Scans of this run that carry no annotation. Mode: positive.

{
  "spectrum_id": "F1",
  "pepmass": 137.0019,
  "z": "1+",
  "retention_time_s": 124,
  "peak_list": [[76.9986, 0.12], [86.0038, 0.24], [97.9948, 0.12], [107.0001, 0.80], [116.0054, 1.00], [125.0110, 0.07]]
}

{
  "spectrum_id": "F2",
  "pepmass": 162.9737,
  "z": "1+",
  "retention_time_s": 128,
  "peak_list": [[79.0215, 0.25], [84.9600, 1.00], [85.0590, 0.19], [102.9708, 0.09], [117.0551, 0.09], [139.9826, 0.09], [162.9744, 0.06]]
}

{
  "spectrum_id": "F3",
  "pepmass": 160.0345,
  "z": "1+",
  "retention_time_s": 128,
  "peak_list": [[76.9987, 0.06], [79.0215, 0.45], [80.0208, 0.13], [80.0249, 0.38], [81.0173, 0.55], [82.0206, 0.38], [86.0037, 0.06], [97.9948, 0.11], [107.0001, 0.79], [107.9978, 0.10], [113.9639, 0.19], [116.0054, 1.00], [117.0031, 0.13], [125.0109, 0.05]]
}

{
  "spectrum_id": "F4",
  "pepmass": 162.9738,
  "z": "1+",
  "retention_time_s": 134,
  "peak_list": [[57.0706, 0.04], [79.0216, 0.30], [84.9599, 1.00], [85.0592, 0.23], [102.9704, 0.11], [117.0547, 0.08], [139.9826, 0.07], [162.9748, 0.06]]
}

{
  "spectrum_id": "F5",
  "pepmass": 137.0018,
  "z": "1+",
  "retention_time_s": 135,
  "peak_list": [[76.9986, 0.13], [79.0216, 0.05], [81.0701, 0.05], [86.0038, 0.21], [97.9949, 0.09], [107.0002, 0.79], [116.0054, 1.00], [125.0110, 0.06]]
}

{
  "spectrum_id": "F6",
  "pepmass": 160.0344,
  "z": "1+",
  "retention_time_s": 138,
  "peak_list": [[79.0215, 0.44], [80.0208, 0.11], [80.0249, 0.41], [81.0173, 0.56], [82.0206, 0.39], [86.0039, 0.07], [97.9947, 0.14], [107.0001, 0.84], [107.9978, 0.10], [108.9966, 0.04], [113.9639, 0.23], [116.0054, 1.00], [117.0031, 0.11], [125.0106, 0.05]]
}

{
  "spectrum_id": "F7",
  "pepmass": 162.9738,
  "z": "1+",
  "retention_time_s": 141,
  "peak_list": [[69.0340, 0.04], [79.0215, 0.18], [84.9600, 1.00], [85.0591, 0.22], [102.9707, 0.06], [117.0551, 0.06], [139.9820, 0.13], [162.9734, 0.04]]
}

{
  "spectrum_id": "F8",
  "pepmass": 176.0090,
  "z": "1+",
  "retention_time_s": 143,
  "peak_list": [[97.9946, 0.07], [107.0001, 0.66], [116.0054, 1.00], [125.0107, 0.05], [134.9565, 0.06], [137.0017, 0.10], [146.0073, 0.08], [150.9512, 0.08]]
}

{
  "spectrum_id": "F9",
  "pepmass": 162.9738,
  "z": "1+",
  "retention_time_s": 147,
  "peak_list": [[79.0216, 0.19], [84.9599, 1.00], [85.0592, 0.21], [102.9705, 0.08], [117.0546, 0.08], [139.9825, 0.06]]
}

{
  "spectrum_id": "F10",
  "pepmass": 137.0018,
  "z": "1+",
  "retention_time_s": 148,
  "peak_list": [[76.9986, 0.14], [81.0703, 0.04], [86.0038, 0.22], [97.9948, 0.10], [107.0002, 0.77], [116.0055, 1.00]]
}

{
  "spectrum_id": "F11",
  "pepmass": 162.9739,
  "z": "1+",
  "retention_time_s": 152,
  "peak_list": [[79.0214, 0.18], [84.9600, 1.00], [85.0590, 0.22], [102.9707, 0.11], [117.0553, 0.08], [139.9827, 0.11], [162.9739, 0.08]]
}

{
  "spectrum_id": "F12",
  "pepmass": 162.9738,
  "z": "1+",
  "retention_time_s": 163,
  "peak_list": [[69.0339, 0.05], [79.0216, 0.23], [84.9600, 1.00], [85.0591, 0.23], [102.9704, 0.07], [117.0549, 0.10], [139.9827, 0.10], [162.9744, 0.07]]
}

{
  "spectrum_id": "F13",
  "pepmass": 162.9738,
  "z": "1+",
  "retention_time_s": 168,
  "peak_list": [[79.0215, 0.18], [84.9600, 1.00], [85.0591, 0.22], [102.9704, 0.10], [117.0549, 0.10], [139.9823, 0.10], [162.9740, 0.05]]
}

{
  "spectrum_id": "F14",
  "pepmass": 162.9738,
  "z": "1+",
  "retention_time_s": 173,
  "peak_list": [[79.0214, 0.19], [80.9454, 0.04], [84.9600, 1.00], [85.0591, 0.21], [89.0598, 0.05], [102.9703, 0.07], [109.8475, 0.04], [117.0551, 0.15], [139.9828, 0.10], [162.9728, 0.05]]
}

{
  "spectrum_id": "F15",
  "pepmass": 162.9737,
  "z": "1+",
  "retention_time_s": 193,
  "peak_list": [[64.9674, 0.04], [69.0340, 0.05], [79.0218, 0.21], [84.9600, 1.00], [85.0594, 0.18], [101.9801, 0.04], [102.9700, 0.10], [117.0554, 0.08], [119.0004, 0.06], [129.0703, 0.05], [139.9828, 0.19], [140.0302, 0.07]]
}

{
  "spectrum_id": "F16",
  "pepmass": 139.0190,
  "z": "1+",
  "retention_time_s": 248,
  "peak_list": [[56.9654, 1.00], [76.9986, 0.11], [79.0216, 0.48], [86.0038, 0.13], [97.9915, 0.06], [97.9954, 0.04], [107.0001, 0.68], [116.0055, 0.89], [125.0108, 0.05]]
}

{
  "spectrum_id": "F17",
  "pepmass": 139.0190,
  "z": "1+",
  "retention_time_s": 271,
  "peak_list": [[56.9654, 1.00], [76.9986, 0.08], [79.0216, 0.35], [86.0038, 0.10], [97.9914, 0.06], [107.0002, 0.51], [116.0055, 0.67]]
}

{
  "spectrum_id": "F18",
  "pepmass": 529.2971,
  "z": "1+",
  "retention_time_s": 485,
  "peak_list": [[126.0222, 1.00], [159.1169, 0.04], [208.0649, 0.06], [317.2279, 0.08], [335.2368, 0.17], [353.2484, 0.12], [460.2549, 0.07], [478.2639, 0.13], [496.2744, 0.10]]
}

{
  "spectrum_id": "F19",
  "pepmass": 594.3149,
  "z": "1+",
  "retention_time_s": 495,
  "peak_list": [[79.0217, 0.14], [85.0652, 0.04], [126.0222, 1.00], [159.1176, 0.06], [161.1337, 0.06], [208.0655, 0.05], [319.2426, 0.10], [337.2523, 0.16], [355.2639, 0.10], [462.2674, 0.11], [480.2779, 0.18]]
}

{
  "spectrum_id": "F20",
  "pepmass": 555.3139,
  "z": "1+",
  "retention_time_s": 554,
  "peak_list": [[148.0043, 1.00], [213.7617, 0.07], [235.1889, 0.07], [395.2547, 0.08], [413.2674, 0.18], [484.2484, 0.07], [502.2593, 0.08], [520.2700, 0.10], [538.2812, 0.14]]
}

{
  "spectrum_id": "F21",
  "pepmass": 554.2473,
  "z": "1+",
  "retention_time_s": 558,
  "peak_list": [[91.8878, 0.21], [113.9708, 0.06], [536.2381, 0.11], [554.2465, 1.00]]
}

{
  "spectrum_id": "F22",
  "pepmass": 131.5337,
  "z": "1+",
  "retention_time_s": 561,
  "peak_list": [[78.9992, 0.09], [79.0182, 0.08], [88.0044, 1.00], [97.0097, 0.25], [111.0205, 0.07], [115.9642, 0.30]]
}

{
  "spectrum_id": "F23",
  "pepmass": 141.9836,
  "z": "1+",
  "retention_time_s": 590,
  "peak_list": [[56.9653, 0.15], [59.9308, 0.15], [76.9986, 0.69], [77.9966, 0.44], [79.0215, 0.18], [81.0173, 0.08], [86.0038, 1.00], [87.0016, 0.66], [89.0084, 0.40], [95.0092, 0.18], [96.0069, 0.11], [98.0135, 0.66], [100.9569, 0.20], [101.0034, 0.77], [107.0188, 0.09], [109.0199, 0.16], [110.0177, 0.12], [118.9676, 0.82]]
}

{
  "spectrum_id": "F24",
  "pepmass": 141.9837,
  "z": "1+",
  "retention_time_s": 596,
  "peak_list": [[56.9654, 0.16], [59.9308, 0.10], [67.9935, 0.12], [76.9986, 0.66], [77.9966, 0.31], [79.0216, 0.11], [86.0038, 1.00], [87.0017, 0.58], [89.0082, 0.43], [95.0089, 0.15], [96.0067, 0.09], [98.0136, 0.69], [100.0146, 0.09], [100.9570, 0.21], [101.0033, 0.71], [107.0184, 0.09], [110.0177, 0.10], [118.9676, 0.81]]
}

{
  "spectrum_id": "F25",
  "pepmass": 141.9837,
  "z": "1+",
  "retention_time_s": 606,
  "peak_list": [[56.9654, 0.16], [59.9308, 0.11], [67.9936, 0.13], [76.9986, 0.73], [77.9965, 0.42], [79.0216, 0.15], [86.0038, 0.92], [87.0017, 0.75], [89.0084, 0.42], [95.0090, 0.23], [96.0069, 0.14], [98.0135, 0.80], [100.9569, 0.21], [101.0033, 0.72], [107.0176, 0.09], [109.0195, 0.16], [110.0177, 0.09], [118.9676, 1.00]]
}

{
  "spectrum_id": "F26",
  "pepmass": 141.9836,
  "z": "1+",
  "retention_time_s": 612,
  "peak_list": [[56.9654, 0.10], [59.9308, 0.14], [76.9987, 0.51], [77.9965, 0.30], [79.0215, 0.11], [86.0038, 0.79], [87.0017, 0.53], [89.0085, 0.32], [95.0091, 0.11], [96.0070, 0.10], [98.0136, 0.47], [100.9570, 0.19], [101.0033, 0.77], [107.0183, 0.08], [109.0197, 0.13], [110.0179, 0.10], [118.9676, 1.00], [141.9837, 0.06]]
}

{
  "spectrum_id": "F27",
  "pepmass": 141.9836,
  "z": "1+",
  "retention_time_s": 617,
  "peak_list": [[56.9654, 0.14], [59.9308, 0.16], [67.9933, 0.07], [76.9986, 0.60], [77.9966, 0.35], [79.0216, 0.08], [86.0038, 0.79], [87.0017, 0.44], [89.0085, 0.27], [95.0090, 0.18], [96.0070, 0.08], [98.0135, 0.48], [100.9570, 0.25], [101.0034, 0.68], [109.0197, 0.10], [110.0176, 0.12], [118.9676, 1.00], [141.9836, 0.13]]
}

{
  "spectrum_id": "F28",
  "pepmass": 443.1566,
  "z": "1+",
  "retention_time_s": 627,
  "peak_list": [[91.8868, 0.07], [155.0001, 0.15], [158.9951, 0.14], [173.0107, 0.19], [197.0477, 0.64], [198.0546, 0.07], [204.9818, 0.08], [252.9068, 0.07], [283.0491, 0.08], [297.0634, 0.19], [311.0783, 0.11], [325.0943, 0.07], [380.1149, 0.21], [381.1213, 0.09], [382.1296, 1.00], [382.1740, 0.12], [397.1537, 0.11], [432.6823, 0.07]]
}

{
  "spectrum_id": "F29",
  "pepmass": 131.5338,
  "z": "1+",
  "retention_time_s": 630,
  "peak_list": [[78.9992, 0.08], [88.0044, 1.00], [97.0097, 0.23], [111.0204, 0.09], [115.9642, 0.27]]
}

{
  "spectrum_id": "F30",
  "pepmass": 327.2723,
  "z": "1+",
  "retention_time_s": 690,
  "peak_list": [[77.0057, 0.46], [83.0857, 0.04], [95.0161, 1.00], [118.0321, 0.11], [309.2615, 0.06], [327.2723, 0.40]]
}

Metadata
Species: Mus musculus
Instrument: Q Exactive
Preparation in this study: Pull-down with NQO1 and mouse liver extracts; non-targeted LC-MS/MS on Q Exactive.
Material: liver extract
Dataset: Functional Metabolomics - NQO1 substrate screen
